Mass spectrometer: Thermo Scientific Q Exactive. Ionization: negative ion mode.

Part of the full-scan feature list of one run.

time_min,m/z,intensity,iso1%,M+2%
7.67,201.026,9.5e5,-,-
7.67,217.003,4.3e6,7,-
7.88,201.113,1.3e6,-,-
7.88,201.040,1.2e6,9,-
7.91,131.035,9.0e6,6,-
7.91,159.066,3.4e6,-,-
7.91,173.082,1.7e6,10,-
7.91,145.051,1.1e6,9,-
7.94,161.045,5.5e6,7,-
7.94,187.098,1.1e6,11,-
7.98,117.019,1.5e6,5,-
8.04,94.981,4.8e6,-,-
9.84,142.020,1.2e6,2,-
9.86,217.003,7.2e6,-,-
9.87,201.026,1.6e6,-,-
9.93,174.992,1.6e6,4,-
9.99,165.019,2.7e6,8,1
9.99,173.082,1.7e6,-,-
9.99,187.098,1.2e6,10,-
10.00,201.041,1.1e6,8,-
10.05,159.066,3.1e6,8,1
10.21,124.007,1.6e6,2,5
10.42,173.045,8.8e5,9,-
10.51,161.045,5.2e6,7,1
10.75,131.035,8.2e6,6,1
11.39,73.029,1.3e6,-,-
11.44,117.019,6.5e6,-,-
11.88,103.004,5.2e6,3,1
13.01,96.960,4.2e6,-,-
13.13,105.989,1.8e6,-,-
13.35,147.030,2.9e6,6,1
13.49,116.929,4.6e6,-,-
14.23,86.000,1.8e6,-,-
14.93,119.017,1.4e6,-,-
16.14,194.946,2.1e6,-,-
16.16,78.959,5.1e6,-,-
16.19,96.970,3.3e7,-,-
16.20,196.895,1.7e6,-,-
16.66,96.960,1.0e6,-,-
16.89,174.947,1.7e6,-,-
16.99,194.906,2.8e6,-,-
17.09,155.002,1.3e7,-,-
17.09,94.981,7.5e6,-,-
17.27,179.038,1.2e6,-,-
17.36,178.973,1.9e6,-,-
17.38,99.006,2.3e6,-,-
17.95,191.020,2.2e6,-,-
